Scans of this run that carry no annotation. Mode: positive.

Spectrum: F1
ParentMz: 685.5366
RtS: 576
	685.535;100
	347.252;12
	683.532;11
	131.088;9
	683.612;8
	567.514;7
	97.101;6
	395.344;6
	135.119;6
	457.197;6
	629.554;6
//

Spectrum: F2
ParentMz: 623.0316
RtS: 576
	540.006;100
	623.033;96
	477.990;37
	558.017;37
	475.992;22
	393.971;20
	455.988;20
	413.976;14
	415.973;13
	541.010;12
	331.955;11
	351.961;8
	478.988;6
	457.982;6
	289.942;4
	353.954;4
	291.939;4
	373.965;4
//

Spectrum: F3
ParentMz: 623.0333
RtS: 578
	623.032;100
	540.005;98
	477.989;41
	558.017;35
	475.993;26
	393.971;22
	455.988;19
	413.978;15
	415.972;14
	331.954;13
	541.006;12
	351.959;9
	289.942;6
	457.983;6
	353.955;5
	287.947;5
	329.958;5
	269.939;5
	291.940;5
	395.966;5
	559.016;5
	290.927;5
	333.948;4
	416.959;4
	478.987;4
	373.963;4
//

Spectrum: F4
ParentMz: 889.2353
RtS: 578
	239.096;100
	299.061;94
	355.069;92
	359.029;88
	167.055;63
	225.043;54
	356.074;40
	429.085;39
	360.030;36
	300.065;28
	373.086;28
	361.024;24
	357.069;20
	285.007;19
	415.044;18
	418.996;17
	240.096;16
	301.062;15
	430.085;12
	281.049;10
	241.095;10
	341.017;9
	375.086;9
	303.016;8
	344.981;8
	358.081;8
	723.538;7
	149.048;7
	221.096;7
	283.052;6
	431.087;6
	400.979;6
	286.011;6
	489.066;6
	168.057;6
	421.003;5
//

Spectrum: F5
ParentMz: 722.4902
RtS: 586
	551.328;100
	495.266;93
	607.390;79
	663.453;38
	552.332;34
	608.394;33
	496.269;27
	685.435;24
	439.203;19
	664.457;17
	553.335;7
	609.398;6
	497.270;5
	440.208;4
	665.459;4
	383.140;2
	686.436;1
	441.213;1
//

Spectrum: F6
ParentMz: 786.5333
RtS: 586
	124.087;100
	495.265;35
	551.329;35
	607.391;34
	663.455;19
	125.083;16
	608.396;13
	496.269;12
	552.333;11
	439.202;7
	184.073;7
	664.457;7
	123.091;5
	665.453;3
	609.403;3
	126.083;2
	497.278;2
	440.208;2
	553.332;2
	122.074;1
	185.079;1
	126.065;1
//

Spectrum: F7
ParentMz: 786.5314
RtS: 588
	124.087;100
	495.264;40
	551.328;34
	607.389;33
	125.083;28
	184.074;28
	608.395;16
	496.269;16
	552.333;13
	664.460;12
	663.456;11
	553.332;7
	122.070;6
	439.206;4
	123.090;4
	462.266;4
	127.092;4
	464.281;3
	264.277;3
	99.057;3
	440.206;2
	497.263;2
	315.227;2
	227.178;2
	108.081;2
	161.091;2
//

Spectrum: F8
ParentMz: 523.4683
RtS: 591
	523.466;100
	169.048;5
	222.142;5
	177.114;4
	420.925;4
//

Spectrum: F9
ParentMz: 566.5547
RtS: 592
	264.269;100
	310.311;83
	282.281;70
	265.266;25
	311.312;18
	283.281;14
	309.329;14
	252.267;13
	327.339;11
	281.297;8
	299.308;7
	309.136;7
	298.313;6
	506.176;6
	197.185;5
	564.625;5
	338.273;5
//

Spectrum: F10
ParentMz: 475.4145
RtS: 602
	107.050;100
	149.058;50
	163.114;47
	108.052;12
	164.113;10
	150.063;10
	205.121;9
	307.109;7
	121.061;5
	133.971;4
	473.396;4
	193.020;4
//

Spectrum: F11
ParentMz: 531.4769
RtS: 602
	107.050;100
	149.061;95
	163.111;56
	219.176;33
	147.080;20
	205.119;15
	121.064;11
	515.451;11
	529.409;10
	164.114;10
	189.083;8
	150.062;8
	516.446;7
	204.140;7
	235.168;7
	529.453;7
	108.056;7
	251.203;5
	232.187;5
	529.356;5
//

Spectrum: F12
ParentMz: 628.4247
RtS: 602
	572.372;100
	573.373;48
	588.407;39
	530.327;38
	587.392;33
	574.370;32
	529.318;23
	291.090;23
	571.371;19
	575.366;18
	590.398;16
	531.319;14
	625.031;13
	249.076;13
	320.095;12
	626.542;12
	277.073;12
	317.111;12
	265.076;12
	325.089;12
	251.070;12
	263.052;12
	319.111;12
	279.067;12
	353.124;11
	313.075;11
	589.413;11
	293.105;11
	532.321;11
	586.375;10
	311.092;9
	605.412;9
	336.125;9
	433.220;9
	489.283;8
	502.286;8
//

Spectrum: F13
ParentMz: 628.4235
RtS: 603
	572.371;100
	530.328;37
	574.363;35
	573.377;27
	588.399;24
	625.534;24
	587.397;19
	529.317;19
	249.084;19
	589.399;17
	291.086;15
	575.371;14
	311.078;13
	279.090;12
	277.087;12
	319.116;12
	531.317;12
	590.404;12
	336.127;10
	607.397;10
	269.085;10
	320.097;10
	605.407;9
	297.062;9
	585.390;9
	338.098;9
	267.095;9
	265.053;8
	354.136;8
	543.344;8
	338.130;8
	313.077;8
	625.042;8
	347.121;8
	606.399;8
	571.373;8
//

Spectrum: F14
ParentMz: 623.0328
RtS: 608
	540.006;100
	623.032;94
	477.989;36
	558.017;35
	475.994;23
	393.971;22
	455.988;16
	415.973;15
	413.977;15
	541.009;15
	331.953;13
	351.959;9
	373.962;6
	287.949;6
	289.944;5
	478.986;5
	269.938;5
	457.988;5
	353.956;4
	291.938;4
	267.940;4
	329.957;4
	352.944;4
	391.974;4
//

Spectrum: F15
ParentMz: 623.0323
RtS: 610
	540.006;100
	623.033;96
	477.989;40
	558.016;36
	393.970;25
	455.986;21
	475.993;21
	415.972;16
	413.980;14
	331.955;13
	541.008;11
	351.961;10
	457.985;7
	478.986;7
	289.944;6
	269.935;5
	287.946;5
	311.952;5
	559.016;5
	329.956;5
	333.949;4
	168.002;4
	391.971;4
	204.971;4
	395.968;4
	349.966;4
	353.953;4
	371.971;4
//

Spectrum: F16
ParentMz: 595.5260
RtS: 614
	595.527;100
	310.306;17
	593.512;14
	311.315;9
	327.341;7
	221.083;7
	297.099;6
	593.454;5
	199.956;5
	120.055;5
//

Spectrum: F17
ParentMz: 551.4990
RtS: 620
	551.502;100
	133.977;9
	298.349;8
	282.292;8
	268.262;6
	291.101;6
	95.088;5
	171.029;5
//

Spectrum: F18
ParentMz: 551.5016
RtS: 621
	551.497;100
	137.966;5
//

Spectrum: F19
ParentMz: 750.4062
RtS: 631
	709.381;100
	711.381;52
	710.385;48
	712.383;18
	713.391;3
	693.344;2
	133.974;1
	135.088;1
	694.342;1
	653.307;1
	170.039;1
	225.130;1
	747.545;1
	137.974;1
	558.059;1
	269.097;1
	695.343;1
//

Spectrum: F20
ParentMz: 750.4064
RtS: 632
	709.381;100
	711.379;45
	710.384;42
	712.380;12
	750.400;2
	713.380;2
	694.354;1
	695.347;1
//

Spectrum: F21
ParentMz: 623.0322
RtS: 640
	540.006;100
	623.031;88
	477.990;42
	558.017;28
	455.991;24
	475.995;22
	393.972;21
	413.977;17
	415.973;14
	331.952;13
	351.957;12
	541.009;10
	333.950;7
	289.940;6
	373.967;6
	329.956;5
	309.949;5
	391.965;5
	416.964;5
	291.944;4
	411.985;4
	559.025;4
	457.981;4
	414.958;4
	395.964;4
	274.936;4
//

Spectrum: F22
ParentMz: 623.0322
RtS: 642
	623.032;100
	540.006;99
	477.989;35
	558.022;34
	475.990;31
	393.971;29
	415.973;19
	455.988;18
	413.975;15
	351.959;14
	541.009;13
	331.954;10
	621.418;8
	457.983;7
	289.943;6
	291.937;6
	559.018;6
	373.963;6
	287.947;6
	478.978;5
	333.952;5
	353.958;5
	371.969;5
	269.931;5
	349.968;4
	292.922;4
	352.946;4
//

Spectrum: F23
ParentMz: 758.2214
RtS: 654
	299.063;100
	359.029;53
	239.095;49
	184.075;36
	167.057;34
	301.061;25
	225.043;25
	415.040;25
	355.068;23
	344.975;16
	429.080;16
	281.049;14
	360.029;13
	300.063;12
	341.014;10
	430.086;10
	240.092;10
	241.094;9
	503.109;9
	168.056;9
	285.010;8
	149.045;8
	416.032;8
	223.061;7
	181.081;6
	195.137;6
	373.082;5
	282.064;5
	302.059;5
	674.982;5
	207.042;4
	461.028;4
	235.129;4
	326.968;4
//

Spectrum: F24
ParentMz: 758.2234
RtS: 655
	299.062;100
	239.094;62
	167.055;57
	225.043;45
	359.030;42
	415.037;31
	360.028;30
	355.071;27
	281.055;23
	300.064;22
	429.092;22
	344.980;19
	301.060;19
	184.075;18
	503.109;16
	240.097;16
	430.086;15
	361.027;14
	285.010;11
	475.004;11
	149.043;9
	226.043;9
	431.093;9
	417.041;8
	241.091;8
	227.031;8
	356.069;8
	433.045;7
	357.057;7
	303.021;7
	505.111;7
	416.049;6
	168.059;6
	343.009;6
	169.057;6
	504.115;6
//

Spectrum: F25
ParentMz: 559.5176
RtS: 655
	559.518;100
	557.442;8
	491.234;6
	557.497;5
//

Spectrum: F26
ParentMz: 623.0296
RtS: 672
	540.006;100
	623.030;80
	558.020;51
	477.985;50
	475.991;36
	455.986;34
	393.969;25
	413.977;19
	331.951;17
	351.956;16
	541.008;14
	373.965;14
	391.972;14
	248.980;10
	269.940;10
	243.943;10
	621.408;10
	620.426;9
	354.943;9
	457.983;9
	456.993;8
	353.961;8
	290.933;8
	352.947;8
	291.939;8
	494.010;7
	478.986;7
	289.940;7
	416.959;6
	371.982;6
	415.976;6
	619.437;6
	495.995;6
	207.983;6
	182.969;6
	292.928;5
//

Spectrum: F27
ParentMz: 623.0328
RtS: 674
	623.032;100
	540.005;96
	477.990;46
	393.972;27
	475.993;26
	558.019;23
	455.986;22
	541.009;12
	413.988;12
	331.952;12
	351.961;11
	269.943;10
	391.982;9
	204.975;8
	621.418;8
	415.979;8
	478.981;7
	289.947;7
	520.002;7
	115.963;7
	212.909;7
	290.924;7
	479.016;7
	329.952;6
	168.003;6
	245.940;6
	494.005;6
	247.936;6
	285.950;6
	353.957;6
	352.947;5
	620.410;5
	349.965;5
	411.974;5
	619.437;5
	287.953;5
//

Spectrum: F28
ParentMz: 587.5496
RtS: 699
	587.548;100
	585.495;13
	341.272;8
	282.091;7
	140.973;6
	333.272;6
	163.074;5
	529.049;5
//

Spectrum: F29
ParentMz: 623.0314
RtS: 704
	623.034;100
	540.003;63
	475.996;36
	558.017;28
	351.961;22
	455.992;22
	413.981;22
	477.992;22
	393.973;20
	415.966;17
	289.939;12
	541.008;12
	333.946;10
	391.975;10
	457.987;10
	353.953;9
	287.946;9
	274.937;8
	329.952;8
	290.931;8
	247.929;6
	185.953;6
	248.980;6
	254.927;6
	559.021;6
	620.453;6
	331.947;5
	245.933;5
	311.943;5
	621.411;5
	620.420;5
	621.457;5
	456.991;5
	479.024;5
	251.122;5
	181.955;5
//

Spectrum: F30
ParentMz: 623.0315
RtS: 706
	623.032;100
	540.005;97
	477.986;53
	558.016;42
	475.993;35
	393.973;25
	331.953;20
	415.977;16
	455.990;15
	291.941;11
	391.981;11
	559.024;11
	621.417;10
	289.948;10
	541.003;8
	329.953;8
	413.969;7
	411.981;7
	287.945;6
	478.995;6
	267.940;6
	290.935;6
	204.970;6
	352.010;6
	308.935;6
	433.985;6
	288.929;6
	372.956;6
	351.949;6
	285.961;6
	457.981;6
	309.954;6
	353.952;6
	373.974;5
	303.103;5
	269.945;5
//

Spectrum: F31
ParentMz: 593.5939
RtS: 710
	310.309;100
	311.315;28
	327.337;20
	309.323;19
	328.337;4
	488.946;4
	337.363;4
	335.184;4
	139.990;4
//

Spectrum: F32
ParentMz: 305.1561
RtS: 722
	305.157;100
	212.235;6
	213.237;3
//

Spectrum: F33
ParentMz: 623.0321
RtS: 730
	540.009;100
	623.031;94
	477.991;43
	558.016;34
	475.997;30
	455.983;27
	393.973;25
	413.978;15
	541.009;13
	269.936;13
	289.944;11
	331.958;10
	216.922;10
	395.974;9
	353.963;8
	457.982;8
	415.973;8
	352.023;8
	352.951;7
	245.938;7
	206.971;6
	333.951;6
	351.959;6
	559.025;6
	290.927;6
	267.943;6
	478.989;6
	226.951;6
	184.074;6
	158.966;5
	520.012;5
	621.421;5
	414.974;5
	329.951;5
	602.022;5
	538.012;5
//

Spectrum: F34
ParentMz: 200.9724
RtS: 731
	181.115;100
	169.080;15
	182.115;13
	183.112;13
	153.049;12
	170.098;11
	170.083;10
	114.952;10
	155.978;6
	123.038;6
	173.042;6
	154.054;6
	132.958;5
	140.043;5
	169.041;5
	138.060;4
	131.059;4
	121.023;4
	108.082;3
	175.098;3
	157.179;3
	105.051;3
	124.038;3
	186.104;3
	157.092;3
//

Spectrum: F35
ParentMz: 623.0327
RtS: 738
	623.032;100
	540.007;98
	477.990;38
	558.019;32
	475.994;26
	455.986;19
	413.978;18
	393.972;17
	415.975;12
	541.008;12
	351.960;9
	331.953;9
	290.927;8
	373.962;7
	269.938;6
	289.940;5
	353.961;5
	395.976;5
	478.984;5
	457.985;4
	371.968;4
	352.943;4
	125.992;4
	559.019;4
	274.929;4
	287.950;4
//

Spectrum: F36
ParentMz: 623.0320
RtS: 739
	623.033;100
	540.006;98
	477.989;39
	558.017;38
	393.971;26
	475.993;25
	455.988;24
	413.978;18
	415.972;15
	541.006;14
	331.954;11
	289.942;7
	351.961;6
	395.969;5
	457.981;5
	287.946;5
	125.993;5
	269.935;5
	248.980;5
	391.974;5
	274.932;5
	349.965;4
	373.960;4
	329.958;4
	291.940;4
	245.937;4
	311.948;4
	478.986;4
	333.951;4
	290.930;4
	411.986;3
//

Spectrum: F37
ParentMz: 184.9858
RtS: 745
	116.972;100
	131.975;43
	118.967;36
	113.964;31
	97.969;22
	98.962;16
	117.978;15
	126.968;8
	119.975;7
	100.956;7
	159.969;6
	149.984;5
	128.964;5
	148.962;5
	136.954;4
	115.981;4
	154.961;3
	102.958;3
	96.937;3
	118.940;3
	132.956;3
	141.954;3
	135.992;2
	134.961;2
	139.984;2
	119.942;2
	125.963;2
	114.963;2
	99.968;2
//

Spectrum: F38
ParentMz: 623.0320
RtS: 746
	623.031;100
	540.005;94
	477.988;35
	558.016;31
	393.971;22
	455.987;20
	475.994;19
	413.977;15
	415.973;12
	541.009;11
	331.953;9
	351.961;7
	457.984;6
	289.943;6
	287.948;5
	353.953;4
	559.020;4
	290.928;4
	395.966;4
	478.983;4
//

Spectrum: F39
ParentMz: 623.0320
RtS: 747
	623.033;100
	540.007;99
	477.989;37
	558.017;29
	475.994;24
	393.970;23
	455.987;20
	413.976;15
	415.973;14
	541.008;12
	331.953;10
	351.959;7
	289.943;6
	457.984;6
	478.987;5
	353.955;5
	373.965;5
	287.947;4
	290.930;4
	269.937;4
	333.950;4
	291.941;4
	349.965;4
	329.960;4
//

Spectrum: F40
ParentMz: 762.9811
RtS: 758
	695.972;100
	602.020;58
	677.962;45
	721.956;33
	739.965;29
	540.005;27
	622.017;18
	740.981;17
	696.975;15
	603.032;12
	678.959;12
	635.962;9
	250.940;9
	266.913;9
	331.955;8
	675.965;7
	693.979;6
	655.952;6
	722.970;6
	720.947;6
	519.994;6
	711.979;6
	676.975;6
	393.986;5
	415.987;5
	564.016;5
	719.949;5
	651.046;5
	640.727;5
	696.140;5
	230.894;4
	706.988;4
	334.853;4
	713.998;4
	738.966;4
	194.906;4
//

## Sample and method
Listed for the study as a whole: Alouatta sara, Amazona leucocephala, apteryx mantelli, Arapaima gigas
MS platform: maXis
Material: gall bladder
Order: suliformes
Method: positive ESI, C18, maXis qTOF
Extract: methanol (100%)
Dataset: BileAcid - AnimalExtracts 88 positive
